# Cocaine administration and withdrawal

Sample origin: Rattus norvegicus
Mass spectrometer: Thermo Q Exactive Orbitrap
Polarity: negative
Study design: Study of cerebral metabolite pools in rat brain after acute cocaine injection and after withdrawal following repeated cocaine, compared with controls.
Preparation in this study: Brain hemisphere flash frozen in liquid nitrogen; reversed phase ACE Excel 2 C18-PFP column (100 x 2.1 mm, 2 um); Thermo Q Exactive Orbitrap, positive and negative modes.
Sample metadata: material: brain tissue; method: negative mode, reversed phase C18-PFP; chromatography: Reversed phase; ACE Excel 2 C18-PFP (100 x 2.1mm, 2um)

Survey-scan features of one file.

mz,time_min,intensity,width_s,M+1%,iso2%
311.3,6.09,3.0e4,3,-,-
527.4,6.09,2.3e4,3,35,23
852.0,6.09,1.5e4,3,-,-
926.2,6.09,1.5e4,4,-,-
392.5,6.09,1.2e4,4,-,-
398.3,6.09,1.1e4,3,-,-
921.7,6.09,8.4e3,4,-,-
610.1,6.09,8.3e3,3,-,-
886.5,6.09,7.1e3,6,-,-
127.1,6.09,6.1e3,10,-,-
734.6,6.09,5.9e3,6,51,-
578.0,6.09,5.8e3,4,-,-
812.6,6.09,5.7e3,3,-,-
429.4,6.09,3.8e4,8,-,-
343.3,6.09,2.6e4,2,-,-
435.0,6.09,1.9e4,3,-,-
953.9,6.09,1.8e4,10,43,-
879.9,6.09,1.6e4,13,-,-
448.5,6.09,1.4e4,3,-,-
643.3,6.09,9.5e3,3,45,-
835.3,6.09,8.8e3,6,-,-
977.6,6.09,7.7e3,4,-,-
920.7,6.09,7.3e3,3,-,-
711.6,6.09,6.9e3,3,-,-
298.4,6.09,6.6e3,2,-,-
509.7,6.09,6.1e3,3,-,-
361.3,6.09,5.7e3,7,-,-
378.7,6.09,5.6e3,3,-,-
880.1,6.10,2.6e4,9,-,-
972.7,6.10,1.4e4,5,-,-
433.4,6.10,5.8e3,9,-,-
658.8,6.11,2.4e4,10,-,-
838.5,6.11,2.1e4,2,-,-
171.1,6.11,1.4e4,2,-,-
672.3,6.11,1.2e4,8,-,-
341.1,6.11,1.0e4,3,-,-
373.0,6.11,9.0e3,3,-,-
942.5,6.11,8.7e3,2,-,-
826.3,6.11,8.3e3,3,-,-
712.4,6.11,7.5e3,5,-,-
777.6,6.11,7.0e3,13,-,-
705.5,6.11,5.9e3,5,-,-
694.6,6.11,5.6e3,4,-,-
296.4,6.11,5.5e3,3,-,-
657.5,6.12,1.4e4,8,-,-
978.8,6.12,1.2e4,5,-,-
878.6,6.12,1.1e4,5,-,-
908.4,6.12,7.0e3,3,-,-
385.0,6.12,6.5e3,3,-,-
915.9,6.12,1.9e4,2,-,-
781.7,6.12,1.5e4,2,-,-
773.6,6.12,1.2e4,5,-,-
964.2,6.12,1.1e4,4,-,-
801.4,6.12,1.1e4,6,-,-
987.2,6.12,9.5e3,4,-,-
465.5,6.12,8.8e3,3,-,-
944.0,6.12,8.4e3,5,60,-
980.6,6.12,8.1e3,6,88,-
421.5,6.12,6.2e3,8,-,-
682.8,6.13,1.9e4,8,-,-
925.8,6.13,1.7e4,6,-,-
85.0,6.13,1.3e4,10,-,-
860.3,6.13,1.1e4,7,-,-
816.2,6.13,9.8e3,9,-,-
686.9,6.13,8.6e3,4,-,-
673.2,6.13,8.5e3,3,-,-
425.2,6.13,7.8e3,5,-,-
664.2,6.13,7.1e3,5,-,-
259.3,6.13,5.7e3,8,-,-
890.6,6.14,3.1e4,10,-,-
839.3,6.14,2.9e4,5,-,-
791.4,6.14,2.3e4,8,-,-
965.9,6.14,1.8e4,9,-,-
853.2,6.14,1.8e4,4,77,-
950.1,6.14,1.5e4,4,-,-
978.2,6.14,1.3e4,2,-,-
681.8,6.14,1.1e4,6,-,-
396.7,6.14,1.1e4,3,-,-
893.9,6.14,1.0e4,9,-,-
721.6,6.14,9.0e3,13,-,-
751.8,6.14,8.9e3,3,-,-
749.7,6.14,7.0e3,3,-,-
638.4,6.14,6.0e3,7,-,-
671.4,6.15,1.9e4,5,-,-
683.6,6.15,1.5e4,3,56,-
740.6,6.15,1.4e4,10,-,-
534.6,6.15,8.2e3,5,-,-
967.6,6.15,7.8e3,6,-,-
932.0,6.15,6.3e3,7,-,-
151.1,6.15,5.5e3,15,-,-
978.6,6.16,2.3e4,3,-,-
696.6,6.16,1.6e4,7,-,-
698.8,6.16,1.1e4,5,-,-
836.6,6.16,9.5e3,9,-,-
886.2,6.16,8.1e3,8,-,-
898.3,6.16,7.4e3,2,-,-
744.6,6.16,7.2e3,4,-,-
826.8,6.16,5.8e3,3,-,-
743.3,6.16,5.5e3,4,-,-
852.3,6.17,2.2e4,18,-,-
